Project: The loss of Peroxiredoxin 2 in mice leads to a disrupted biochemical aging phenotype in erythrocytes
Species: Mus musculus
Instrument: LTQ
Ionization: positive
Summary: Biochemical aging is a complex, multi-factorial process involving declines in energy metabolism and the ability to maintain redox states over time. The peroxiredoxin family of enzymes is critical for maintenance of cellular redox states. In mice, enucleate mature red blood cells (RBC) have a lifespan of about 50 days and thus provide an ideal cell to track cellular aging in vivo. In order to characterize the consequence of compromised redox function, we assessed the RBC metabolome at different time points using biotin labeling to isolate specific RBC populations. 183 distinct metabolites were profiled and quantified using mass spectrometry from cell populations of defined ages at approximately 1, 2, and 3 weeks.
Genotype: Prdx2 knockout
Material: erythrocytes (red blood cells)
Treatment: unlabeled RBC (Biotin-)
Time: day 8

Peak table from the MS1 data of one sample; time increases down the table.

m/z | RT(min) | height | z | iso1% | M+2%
654.1 | 5.45 | 5.7e4 | - | - | -
427.1 | 5.45 | 5.4e4 | - | - | -
854.3 | 5.45 | 5.4e4 | 1 | 60 | -
343.3 | 5.45 | 5.0e4 | - | - | -
549.3 | 5.45 | 3.9e4 | - | - | -
798.6 | 5.45 | 3.4e4 | - | - | -
860.7 | 5.45 | 3.1e4 | - | - | -
771.9 | 5.45 | 3.0e4 | - | - | -
753.8 | 5.45 | 2.4e4 | - | - | -
735.3 | 5.45 | 1.5e4 | - | - | -
531.5 | 5.45 | 1.4e4 | - | - | -
609.2 | 5.45 | 1.2e4 | - | - | -
379.1 | 5.46 | 7.0e4 | - | - | -
767.6 | 5.46 | 6.9e4 | 1 | 42 | -
449.7 | 5.46 | 6.8e4 | - | - | -
727.6 | 5.46 | 6.0e4 | - | - | -
636.4 | 5.46 | 5.0e4 | 1 | 50 | -
528.3 | 5.46 | 3.8e4 | - | - | -
554.4 | 5.46 | 3.2e4 | - | - | -
399.6 | 5.46 | 2.7e4 | - | - | -
513.3 | 5.46 | 2.7e4 | - | - | -
903.5 | 5.46 | 2.6e4 | 1 | 86 | -
875.4 | 5.46 | 2.4e4 | - | - | -
535.3 | 5.46 | 2.3e4 | - | - | -
737.7 | 5.46 | 2.2e4 | - | - | -
674.3 | 5.46 | 1.9e4 | - | - | -
148.1 | 5.46 | 1.4e4 | - | - | -
626.4 | 5.46 | 1.1e4 | - | - | -
551.5 | 5.46 | 7.3e4 | 1 | 31 | -
413.3 | 5.46 | 7.1e4 | - | - | -
595.4 | 5.46 | 5.4e4 | 1 | 43 | -
826.5 | 5.46 | 4.3e4 | - | - | -
320.2 | 5.46 | 3.6e4 | - | - | -
825.6 | 5.46 | 3.1e4 | - | - | -
640.5 | 5.46 | 2.8e4 | - | - | -
776.5 | 5.46 | 2.6e4 | - | - | -
856.3 | 5.46 | 2.6e4 | - | - | -
684.8 | 5.46 | 2.4e4 | - | - | -
350.3 | 5.46 | 2.3e4 | - | - | -
689.7 | 5.46 | 1.7e4 | - | - | -
319.2 | 5.47 | 6.7e4 | - | - | -
746.5 | 5.47 | 4.6e4 | - | - | -
794.4 | 5.47 | 3.3e4 | - | - | -
858.3 | 5.47 | 3.2e4 | 1 | 51 | -
539.2 | 5.47 | 2.2e4 | - | - | -
900.5 | 5.47 | 2.1e4 | - | - | -
577.3 | 5.47 | 1.9e4 | - | - | -
500.3 | 5.47 | 1.8e4 | - | - | -
326.2 | 5.48 | 5.4e4 | - | - | -
578.6 | 5.48 | 5.3e4 | - | - | -
628.7 | 5.48 | 4.2e4 | - | - | -
740.4 | 5.48 | 3.9e4 | - | - | -
434.3 | 5.48 | 3.7e4 | - | - | -
991.9 | 5.48 | 3.6e4 | - | - | -
717.3 | 5.48 | 3.5e4 | - | - | -
339.3 | 5.48 | 3.5e4 | - | - | -
364.1 | 5.48 | 3.0e4 | - | - | -
649.0 | 5.48 | 2.9e4 | - | - | -
498.2 | 5.48 | 2.8e4 | - | - | -
499.2 | 5.48 | 2.5e4 | - | - | -
792.4 | 5.48 | 2.4e4 | - | - | -
563.3 | 5.48 | 2.0e4 | - | - | -
708.5 | 5.48 | 1.9e4 | - | - | -
267.5 | 5.48 | 1.6e4 | - | - | -
667.7 | 5.48 | 1.4e4 | - | - | -
322.4 | 5.48 | 6.8e4 | - | - | -
407.4 | 5.48 | 6.4e4 | - | - | -
834.4 | 5.48 | 5.5e4 | - | - | -
427.3 | 5.48 | 5.3e4 | - | - | -
630.3 | 5.48 | 5.3e4 | - | - | -
483.3 | 5.48 | 4.2e4 | - | - | -
662.5 | 5.48 | 4.0e4 | - | - | -
484.3 | 5.48 | 4.0e4 | - | - | -
719.8 | 5.48 | 3.6e4 | 1 | 44 | -
741.5 | 5.48 | 3.5e4 | - | - | -
495.7 | 5.48 | 2.6e4 | - | - | -
791.2 | 5.48 | 2.5e4 | - | - | -
505.2 | 5.48 | 2.3e4 | - | - | -
713.1 | 5.48 | 2.2e4 | - | - | -
985.4 | 5.48 | 2.0e4 | 1 | 82 | -
731.6 | 5.48 | 2.0e4 | - | - | -
878.6 | 5.48 | 2.0e4 | - | - | -
624.1 | 5.48 | 2.0e4 | - | - | -
797.8 | 5.48 | 1.9e4 | - | - | -
799.6 | 5.48 | 1.7e4 | - | - | -
392.1 | 5.49 | 6.0e4 | - | - | -
716.3 | 5.49 | 3.5e4 | - | - | -
828.1 | 5.49 | 2.9e4 | - | - | -
530.2 | 5.49 | 2.8e4 | - | - | -
768.5 | 5.49 | 2.6e4 | - | - | -
176.2 | 5.49 | 2.3e4 | - | - | -
886.5 | 5.49 | 2.2e4 | - | - | -
671.9 | 5.49 | 2.2e4 | - | - | -
839.8 | 5.49 | 1.9e4 | - | - | -
821.6 | 5.49 | 1.8e4 | - | - | -
514.4 | 5.49 | 1.3e4 | - | - | -
137.2 | 5.49 | 1.2e4 | - | - | -
321.2 | 5.50 | 4.8e4 | - | - | -
433.3 | 5.50 | 4.2e4 | - | - | -
874.7 | 5.50 | 3.6e4 | - | - | -
736.4 | 5.50 | 2.8e4 | - | - | -
693.7 | 5.50 | 2.5e4 | - | - | -
694.3 | 5.51 | 6.0e4 | 1 | 59 | 24
708.3 | 5.51 | 4.2e4 | - | - | -
874.4 | 5.51 | 3.7e4 | - | - | -
436.0 | 5.51 | 3.6e4 | 1 | 40 | -
258.2 | 5.51 | 2.4e4 | - | - | -
423.1 | 5.51 | 2.3e4 | - | - | -
831.8 | 5.51 | 2.2e4 | - | - | -
605.5 | 5.51 | 2.0e4 | - | - | -
838.6 | 5.51 | 2.0e4 | - | - | -
259.2 | 5.51 | 1.9e4 | - | - | -
231.1 | 5.51 | 1.9e4 | - | - | -
931.0 | 5.51 | 1.7e4 | - | - | -
192.2 | 5.51 | 1.6e4 | - | - | -
485.2 | 5.51 | 1.4e4 | - | - | -
526.5 | 5.51 | 1.3e4 | - | - | -
812.2 | 5.51 | 5.5e4 | - | - | -
409.2 | 5.51 | 4.6e4 | - | - | -
832.4 | 5.51 | 3.5e4 | - | - | -
610.0 | 5.51 | 3.3e4 | - | - | -
398.2 | 5.51 | 3.2e4 | - | - | -
416.3 | 5.51 | 2.6e4 | - | - | -
516.1 | 5.51 | 2.4e4 | - | - | -
472.3 | 5.51 | 2.3e4 | - | - | -
762.3 | 5.51 | 2.3e4 | - | - | -
848.5 | 5.51 | 2.3e4 | 1 | 68 | -
785.6 | 5.51 | 2.2e4 | - | - | -
163.2 | 5.51 | 1.9e4 | - | - | -
291.3 | 5.51 | 1.9e4 | - | - | -
519.4 | 5.51 | 1.9e4 | - | - | -
652.6 | 5.51 | 1.4e4 | - | - | -
613.4 | 5.51 | 1.4e4 | - | - | -
759.6 | 5.51 | 1.1e4 | - | - | -
425.3 | 5.52 | 5.8e4 | - | - | -
183.2 | 5.52 | 3.1e4 | - | - | -
592.5 | 5.52 | 2.7e4 | - | - | -
521.5 | 5.52 | 2.4e4 | - | - | -
773.6 | 5.52 | 2.3e4 | - | - | -
478.4 | 5.52 | 2.3e4 | - | - | -
776.5 | 5.52 | 2.3e4 | - | - | -
438.3 | 5.52 | 2.1e4 | - | - | -
334.2 | 5.52 | 2.1e4 | - | - | -
732.4 | 5.52 | 2.1e4 | - | - | -
993.0 | 5.52 | 1.8e4 | - | - | -
249.3 | 5.52 | 1.8e4 | - | - | -
688.5 | 5.52 | 1.7e4 | - | - | -
406.1 | 5.52 | 1.7e4 | - | - | -
260.3 | 5.52 | 1.6e4 | - | - | -
485.7 | 5.52 | 1.5e4 | - | - | -
764.1 | 5.53 | 5.5e4 | 1 | 62 | -
344.5 | 5.53 | 4.7e4 | - | - | -
403.9 | 5.53 | 3.1e4 | - | - | -
760.6 | 5.53 | 2.8e4 | - | - | -
477.4 | 5.53 | 2.6e4 | - | - | -
495.4 | 5.53 | 2.1e4 | - | - | -
254.1 | 5.53 | 2.0e4 | - | - | -
451.9 | 5.53 | 1.9e4 | - | - | -
751.4 | 5.53 | 1.7e4 | - | - | -
851.5 | 5.53 | 1.5e4 | - | - | -
667.2 | 5.53 | 1.5e4 | - | - | -
466.2 | 5.53 | 1.4e4 | - | - | -
210.1 | 5.53 | 4.5e4 | - | - | -
792.1 | 5.53 | 3.7e4 | - | - | -
600.4 | 5.53 | 3.0e4 | 1 | 59 | -
644.3 | 5.53 | 2.5e4 | - | - | -
637.0 | 5.53 | 2.2e4 | - | - | -
872.6 | 5.53 | 2.2e4 | - | - | -
831.5 | 5.53 | 2.0e4 | - | - | -
478.9 | 5.53 | 2.0e4 | - | - | -
614.5 | 5.53 | 1.8e4 | - | - | -
924.7 | 5.53 | 1.4e4 | - | - | -
896.3 | 5.53 | 1.2e4 | - | - | -
810.5 | 5.54 | 3.9e4 | - | - | -
877.5 | 5.54 | 3.7e4 | - | - | -
556.3 | 5.54 | 3.7e4 | - | - | -
823.5 | 5.54 | 3.6e4 | - | - | -
315.3 | 5.54 | 3.6e4 | - | - | -
481.5 | 5.54 | 2.9e4 | - | - | -
817.6 | 5.54 | 2.8e4 | - | - | -
482.2 | 5.54 | 2.5e4 | - | - | -
519.7 | 5.54 | 2.2e4 | - | - | -
296.2 | 5.54 | 2.0e4 | - | - | -
642.2 | 5.54 | 1.9e4 | - | - | -
462.1 | 5.54 | 1.7e4 | - | - | -
880.2 | 5.54 | 1.5e4 | - | - | -
802.5 | 5.55 | 4.7e4 | - | - | -
825.8 | 5.55 | 3.3e4 | - | - | -
453.4 | 5.55 | 2.7e4 | - | - | -
473.4 | 5.55 | 2.5e4 | - | - | -
561.5 | 5.55 | 2.2e4 | - | - | -
317.2 | 5.55 | 2.0e4 | - | - | -
475.4 | 5.55 | 1.7e4 | - | - | -
822.0 | 5.55 | 1.6e4 | - | - | -
861.5 | 5.55 | 1.5e4 | - | - | -
827.8 | 5.55 | 6.1e4 | - | - | -
512.3 | 5.55 | 5.6e4 | - | - | -
801.5 | 5.55 | 5.4e4 | - | - | -
435.5 | 5.55 | 4.2e4 | - | - | -
496.3 | 5.55 | 3.1e4 | - | - | -
517.3 | 5.55 | 2.8e4 | - | - | -
606.4 | 5.55 | 2.2e4 | - | - | -
852.6 | 5.55 | 1.9e4 | - | - | -
434.9 | 5.55 | 1.9e4 | - | - | -
527.3 | 5.55 | 1.7e4 | - | - | -
264.1 | 5.55 | 1.6e4 | - | - | -
665.5 | 5.56 | 7.1e4 | - | - | -
834.1 | 5.56 | 7.0e4 | - | - | -
424.2 | 5.56 | 6.2e4 | - | - | -
385.4 | 5.56 | 5.1e4 | - | - | -
793.2 | 5.56 | 3.8e4 | - | - | -
770.3 | 5.56 | 3.3e4 | 1 | 68 | -
449.9 | 5.56 | 3.2e4 | - | - | -
819.5 | 5.56 | 2.6e4 | - | - | -
864.7 | 5.56 | 2.1e4 | - | - | -
669.7 | 5.56 | 1.3e4 | - | - | -
584.4 | 5.56 | 1.1e4 | - | - | -
706.5 | 5.57 | 6.2e4 | 1 | 39 | -
341.3 | 5.57 | 3.1e4 | - | - | -
715.5 | 5.57 | 2.1e4 | 1 | 73 | -
791.1 | 5.57 | 1.9e4 | - | - | -
628.4 | 5.57 | 1.8e4 | - | - | -
226.9 | 5.57 | 1.6e4 | - | - | -
842.4 | 5.57 | 1.5e4 | - | - | -
650.4 | 5.57 | 1.5e4 | - | - | -
134.3 | 5.57 | 1.4e4 | - | - | -
275.3 | 5.57 | 1.3e4 | - | - | -
540.2 | 5.57 | 1.1e4 | - | - | -
346.1 | 5.57 | 6.0e4 | - | - | -
366.3 | 5.57 | 2.6e4 | - | - | -
769.5 | 5.57 | 1.9e4 | - | - | -
400.2 | 5.57 | 1.8e4 | - | - | -
270.4 | 5.58 | 5.9e4 | - | - | -
697.2 | 5.58 | 2.2e4 | - | - | -
306.4 | 5.58 | 1.5e4 | - | - | -
162.0 | 5.58 | 1.4e4 | - | - | -
971.5 | 5.58 | 1.2e4 | - | - | -
763.8 | 5.59 | 2.0e4 | - | - | -
132.2 | 5.59 | 1.1e4 | - | - | -
695.1 | 5.60 | 3.3e4 | - | - | -
765.3 | 5.61 | 3.9e4 | - | - | -
679.7 | 5.61 | 2.6e4 | - | - | -
823.9 | 5.61 | 2.9e4 | - | - | -
792.9 | 5.61 | 1.8e4 | - | - | -
818.5 | 5.61 | 1.8e4 | - | - | -
722.5 | 5.62 | 3.5e4 | - | - | -
429.4 | 5.62 | 3.1e4 | - | - | -
379.5 | 5.62 | 2.8e4 | - | - | -
864.1 | 5.62 | 2.5e4 | 1 | 87 | -
663.4 | 5.62 | 1.4e4 | - | - | -
358.1 | 5.62 | 1.1e4 | - | - | -
723.4 | 5.63 | 6.1e4 | - | - | -
271.3 | 5.63 | 4.1e4 | - | - | -
570.3 | 5.63 | 2.1e4 | - | - | -
322.8 | 5.63 | 1.6e4 | - | - | -
477.5 | 5.63 | 5.2e4 | - | - | -
200.1 | 5.63 | 4.3e4 | - | - | -
439.2 | 5.63 | 4.2e4 | - | - | -
731.7 | 5.63 | 2.8e4 | - | - | -
300.2 | 5.63 | 2.4e4 | - | - | -
547.4 | 5.63 | 2.4e4 | - | - | -
430.3 | 5.63 | 2.0e4 | - | - | -
294.3 | 5.63 | 1.9e4 | - | - | -
366.2 | 5.63 | 1.7e4 | - | - | -
466.2 | 5.63 | 1.5e4 | - | - | -
193.1 | 5.63 | 1.3e4 | - | - | -
248.1 | 5.63 | 1.2e4 | - | - | -
440.2 | 5.64 | 5.5e4 | - | - | -
390.4 | 5.64 | 4.5e4 | - | - | -
438.3 | 5.64 | 4.0e4 | - | - | -
450.0 | 5.64 | 4.0e4 | 1 | 45 | -
526.3 | 5.64 | 3.3e4 | 1 | 54 | -
797.5 | 5.64 | 2.8e4 | - | - | -
351.3 | 5.64 | 2.7e4 | - | - | -
381.5 | 5.64 | 2.7e4 | - | - | -
708.5 | 5.64 | 2.6e4 | - | - | -
844.5 | 5.64 | 2.4e4 | - | - | -
693.6 | 5.64 | 2.4e4 | - | - | -
453.1 | 5.64 | 2.3e4 | - | - | -
479.0 | 5.64 | 2.2e4 | - | - | -
326.3 | 5.64 | 2.2e4 | - | - | -
464.6 | 5.64 | 2.2e4 | - | - | -
243.3 | 5.64 | 1.7e4 | - | - | -
777.2 | 5.64 | 1.6e4 | - | - | -
860.4 | 5.64 | 1.6e4 | - | - | -
531.4 | 5.64 | 1.5e4 | - | - | -
591.6 | 5.64 | 1.4e4 | - | - | -
287.2 | 5.64 | 1.4e4 | - | - | -
664.2 | 5.64 | 1.3e4 | - | - | -
615.4 | 5.64 | 1.3e4 | - | - | -
486.6 | 5.64 | 1.2e4 | - | - | -
128.2 | 5.64 | 1.2e4 | - | - | -
454.0 | 5.65 | 6.1e4 | - | - | -
434.5 | 5.65 | 5.2e4 | - | - | -
478.0 | 5.65 | 4.1e4 | - | - | -
378.3 | 5.65 | 4.1e4 | - | - | -
971.1 | 5.65 | 2.9e4 | - | - | -
256.3 | 5.65 | 2.5e4 | - | - | -
871.6 | 5.65 | 2.3e4 | - | - | -
791.6 | 5.65 | 2.2e4 | - | - | -
328.2 | 5.65 | 2.2e4 | - | - | -
469.3 | 5.65 | 2.0e4 | - | - | -
255.2 | 5.65 | 2.0e4 | - | - | -
715.4 | 5.65 | 2.0e4 | - | - | -
235.1 | 5.65 | 1.9e4 | - | - | -
497.3 | 5.65 | 1.9e4 | - | - | -
178.1 | 5.65 | 1.9e4 | - | - | -
692.5 | 5.65 | 1.7e4 | - | - | -
286.4 | 5.65 | 1.7e4 | - | - | -
713.6 | 5.65 | 1.6e4 | - | - | -
471.6 | 5.65 | 1.6e4 | - | - | -
342.2 | 5.65 | 1.5e4 | - | - | -
862.7 | 5.65 | 1.4e4 | - | - | -
467.2 | 5.65 | 1.3e4 | - | - | -
307.0 | 5.65 | 5.7e4 | - | - | -
898.6 | 5.65 | 3.8e4 | - | - | -
443.4 | 5.65 | 3.7e4 | - | - | -
902.6 | 5.65 | 3.5e4 | 1 | 70 | -
164.1 | 5.65 | 3.3e4 | - | - | -
484.2 | 5.65 | 3.2e4 | - | - | -
851.6 | 5.65 | 3.2e4 | - | - | -
362.2 | 5.65 | 2.8e4 | - | - | -
767.8 | 5.65 | 2.7e4 | - | - | -
385.4 | 5.65 | 2.7e4 | - | - | -
213.1 | 5.65 | 2.6e4 | - | - | -
437.7 | 5.65 | 2.6e4 | - | - | -
870.4 | 5.65 | 2.5e4 | - | - | -
744.4 | 5.65 | 2.5e4 | - | - | -
414.3 | 5.65 | 2.4e4 | - | - | -
314.1 | 5.65 | 2.4e4 | - | - | -
554.4 | 5.65 | 2.3e4 | - | - | -
282.2 | 5.65 | 2.0e4 | - | - | -
485.3 | 5.65 | 2.0e4 | - | - | -
320.2 | 5.65 | 2.0e4 | - | - | -
885.6 | 5.65 | 2.0e4 | - | - | -
281.2 | 5.65 | 1.9e4 | - | - | -
403.3 | 5.65 | 1.9e4 | - | - | -
389.4 | 5.65 | 1.8e4 | - | - | -
253.2 | 5.65 | 1.8e4 | - | - | -
777.9 | 5.65 | 1.8e4 | - | - | -
220.1 | 5.65 | 1.8e4 | - | - | -
404.3 | 5.65 | 1.7e4 | - | - | -
285.1 | 5.65 | 1.7e4 | - | - | -
306.1 | 5.65 | 1.7e4 | - | - | -
504.4 | 5.65 | 1.6e4 | - | - | -
446.2 | 5.65 | 1.6e4 | - | - | -
647.5 | 5.65 | 1.6e4 | - | - | -
695.8 | 5.65 | 1.5e4 | - | - | -
339.2 | 5.65 | 1.4e4 | - | - | -
910.4 | 5.65 | 1.4e4 | - | - | -
540.3 | 5.65 | 1.3e4 | - | - | -
495.8 | 5.65 | 1.3e4 | - | - | -
219.2 | 5.65 | 1.2e4 | - | - | -
505.4 | 5.65 | 1.2e4 | - | - | -
934.5 | 5.65 | 1.2e4 | - | - | -
517.4 | 5.65 | 1.2e4 | - | - | -
373.2 | 5.65 | 1.2e4 | - | - | -
868.5 | 5.65 | 1.1e4 | - | - | -
874.5 | 5.66 | 5.7e4 | 1 | 64 | -
412.0 | 5.66 | 5.2e4 | - | - | -
363.2 | 5.66 | 4.8e4 | - | - | -
435.3 | 5.66 | 4.8e4 | - | - | -
392.1 | 5.66 | 4.7e4 | - | - | -
822.4 | 5.66 | 4.4e4 | - | - | -
335.3 | 5.66 | 4.3e4 | - | - | -
399.3 | 5.66 | 3.3e4 | - | - | -
739.9 | 5.66 | 3.0e4 | - | - | -
800.3 | 5.66 | 2.9e4 | - | - | -
350.2 | 5.66 | 2.8e4 | - | - | -
223.1 | 5.66 | 2.8e4 | - | - | -
790.5 | 5.66 | 2.6e4 | - | - | -
768.8 | 5.66 | 2.2e4 | - | - | -
312.4 | 5.66 | 2.1e4 | - | - | -
423.3 | 5.66 | 2.0e4 | - | - | -
244.2 | 5.66 | 1.9e4 | - | - | -
422.1 | 5.66 | 1.8e4 | - | - | -
742.7 | 5.66 | 1.7e4 | - | - | -
460.3 | 5.66 | 1.7e4 | - | - | -
883.5 | 5.66 | 1.7e4 | - | - | -
317.3 | 5.66 | 1.6e4 | - | - | -
530.2 | 5.66 | 1.6e4 | - | - | -
311.3 | 5.66 | 1.5e4 | - | - | -
380.3 | 5.66 | 1.5e4 | - | - | -
343.1 | 5.66 | 1.5e4 | - | - | -
333.0 | 5.66 | 1.4e4 | - | - | -
867.5 | 5.66 | 1.2e4 | - | - | -
418.5 | 5.66 | 6.0e4 | - | - | -
313.1 | 5.66 | 5.0e4 | - | - | -
881.7 | 5.66 | 4.5e4 | - | - | -
436.0 | 5.66 | 4.4e4 | - | - | -
743.8 | 5.66 | 4.0e4 | - | - | -
481.5 | 5.66 | 3.7e4 | - | - | -
816.5 | 5.66 | 3.6e4 | - | - | -
901.8 | 5.66 | 3.6e4 | - | - | -
666.0 | 5.66 | 2.6e4 | - | - | -
295.3 | 5.66 | 2.5e4 | - | - | -
532.5 | 5.66 | 2.4e4 | - | - | -
487.5 | 5.66 | 2.3e4 | - | - | -
718.5 | 5.66 | 2.3e4 | 1 | 52 | -
872.7 | 5.66 | 2.2e4 | - | - | -
